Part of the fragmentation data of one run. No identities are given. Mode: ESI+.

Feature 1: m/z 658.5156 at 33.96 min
[
101.058; 37
102.067; 10
109.100; 15
115.074; 13
133.131; 11
254.277; 12
265.209; 23
279.195; 37
283.276; 15
291.711; 11
301.277; 14
306.719; 11
309.204; 26
311.275; 15
313.318; 11
315.049; 11
327.083; 12
327.193; 15
330.152; 13
333.218; 12
351.763; 11
357.327; 16
371.242; 15
383.150; 22
397.234; 11
407.334; 12
439.203; 14
459.283; 30
495.244; 11
560.376; 11
607.401; 25
639.506; 33
640.519; 23
641.498; 18
656.522; 72
658.515; 100
]

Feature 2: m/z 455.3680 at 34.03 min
[
162.209; 2
256.122; 2
288.218; 2
289.269; 1
291.258; 2
294.062; 1
306.312; 2
315.158; 1
324.078; 2
361.179; 2
409.904; 1
413.351; 1
423.388; 2
426.697; 1
437.378; 2
439.795; 1
441.328; 2
451.373; 1
453.102; 1
453.341; 1
453.459; 3
455.367; 100
]

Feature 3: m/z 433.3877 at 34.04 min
[
106.074; 30
107.063; 37
124.965; 13
137.176; 16
282.931; 3
283.261; 100
284.257; 58
285.265; 22
320.192; 23
331.737; 10
357.303; 18
391.315; 11
393.295; 16
397.333; 19
400.341; 22
415.221; 18
416.291; 13
]

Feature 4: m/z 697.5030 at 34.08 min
[
115.078; 45
117.091; 66
273.176; 39
299.713; 25
302.230; 32
309.282; 100
311.299; 94
312.294; 52
313.306; 37
331.223; 25
332.210; 32
349.253; 31
389.253; 58
407.310; 47
423.328; 27
429.287; 33
447.313; 36
465.356; 46
482.352; 25
487.337; 24
523.451; 28
524.372; 31
540.412; 36
543.409; 25
604.390; 27
621.426; 47
679.476; 36
683.518; 66
695.469; 56
697.497; 59
]

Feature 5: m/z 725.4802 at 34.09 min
[
298.254; 2
307.102; 2
327.061; 3
343.310; 3
367.236; 2
369.370; 2
383.135; 8
439.202; 15
440.216; 7
495.270; 16
496.270; 5
607.386; 5
608.398; 6
663.458; 21
664.456; 20
665.462; 5
685.437; 100
686.437; 47
687.442; 10
711.560; 5
712.567; 3
723.507; 4
725.485; 84
]

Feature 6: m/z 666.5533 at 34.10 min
[
110.101; 7
133.083; 9
145.131; 18
278.734; 9
289.241; 18
307.112; 9
308.267; 8
311.292; 18
312.312; 12
313.205; 7
319.736; 7
325.311; 22
327.077; 74
328.070; 16
329.087; 18
371.231; 12
383.136; 59
384.155; 31
385.151; 14
430.274; 8
439.210; 44
440.203; 61
441.205; 13
448.408; 7
492.344; 7
495.266; 25
496.264; 51
505.388; 8
551.326; 19
552.337; 46
607.388; 75
608.391; 91
609.381; 16
663.446; 75
664.450; 100
664.623; 13
]

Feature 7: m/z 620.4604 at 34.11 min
[
110.059; 5
117.086; 9
130.153; 5
140.077; 5
263.178; 5
267.147; 5
283.753; 6
291.217; 14
292.239; 5
313.797; 6
317.185; 6
350.196; 5
360.156; 6
379.197; 5
379.304; 5
389.281; 7
395.353; 6
407.315; 8
411.339; 5
424.336; 6
456.456; 5
467.324; 5
484.374; 7
493.354; 8
494.370; 10
521.968; 7
527.349; 7
543.885; 6
544.347; 5
563.376; 9
573.347; 5
605.429; 7
616.434; 6
617.458; 6
618.485; 13
620.458; 100
]

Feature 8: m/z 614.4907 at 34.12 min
[
97.065; 16
109.100; 8
127.069; 9
133.089; 14
177.105; 9
255.231; 10
277.711; 10
279.185; 42
280.194; 49
283.266; 13
285.146; 8
289.696; 11
298.675; 11
300.065; 8
300.740; 8
313.119; 9
313.305; 9
344.182; 7
357.353; 12
363.316; 17
371.228; 7
409.334; 9
415.256; 34
416.263; 14
442.321; 9
464.413; 8
478.405; 7
553.442; 7
556.629; 10
595.479; 15
596.602; 8
597.459; 32
598.464; 10
599.405; 8
612.506; 38
614.497; 100
]

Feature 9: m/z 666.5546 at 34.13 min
[
95.088; 13
115.070; 14
141.158; 13
145.118; 55
251.062; 15
289.243; 39
290.249; 18
298.808; 17
301.223; 14
311.289; 95
325.316; 16
326.307; 18
327.080; 66
328.080; 39
344.365; 16
361.290; 24
383.146; 23
384.147; 21
439.202; 56
440.199; 45
444.341; 14
495.269; 35
551.332; 46
552.342; 44
554.325; 13
601.434; 17
607.385; 98
608.396; 49
609.395; 22
631.478; 13
649.540; 15
650.519; 17
651.499; 36
663.449; 100
664.451; 92
664.618; 20
]

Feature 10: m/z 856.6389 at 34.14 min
[
117.083; 56
228.216; 37
290.230; 34
291.223; 82
298.298; 74
302.699; 56
312.118; 40
316.212; 48
334.756; 54
341.331; 88
348.223; 39
353.362; 37
357.075; 32
357.333; 31
370.366; 44
382.819; 48
417.300; 44
429.283; 36
443.387; 40
450.310; 41
458.426; 43
460.344; 44
465.362; 46
597.444; 37
610.342; 32
659.563; 34
663.427; 66
680.485; 41
725.461; 66
755.564; 32
761.581; 32
773.593; 40
821.214; 57
837.575; 43
841.560; 32
856.633; 100
]

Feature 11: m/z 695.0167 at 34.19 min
[
115.073; 59
117.092; 75
118.092; 20
262.195; 29
270.713; 30
271.211; 22
291.215; 100
291.717; 34
309.277; 71
310.278; 21
311.285; 73
312.291; 33
331.218; 21
349.257; 37
367.269; 27
389.246; 58
407.302; 51
447.301; 47
465.344; 30
505.330; 28
523.376; 29
528.252; 22
545.375; 44
561.370; 24
573.388; 30
581.424; 27
603.398; 20
656.513; 23
661.457; 21
677.477; 21
692.479; 23
]

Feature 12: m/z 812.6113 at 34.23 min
[
95.085; 5
115.093; 4
116.084; 3
133.091; 6
227.194; 7
273.188; 5
274.178; 4
295.275; 3
299.278; 3
323.322; 3
324.228; 4
327.246; 5
331.252; 4
343.762; 4
349.187; 5
349.300; 3
359.266; 3
407.302; 4
415.181; 3
427.470; 3
487.314; 3
492.271; 3
520.486; 4
525.258; 3
544.484; 4
643.429; 3
679.421; 4
680.001; 3
699.595; 3
739.500; 3
745.411; 3
762.397; 3
772.605; 2
795.644; 4
797.569; 3
812.607; 100
]

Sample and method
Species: Bacteria (unidentified marine isolate)
Acquired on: micrOTOF-Q II
Method: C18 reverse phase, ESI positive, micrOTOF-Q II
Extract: ethyl acetate
Insecticidal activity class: C
Material: bacterial culture extract
Medium: A1 liquid medium
Data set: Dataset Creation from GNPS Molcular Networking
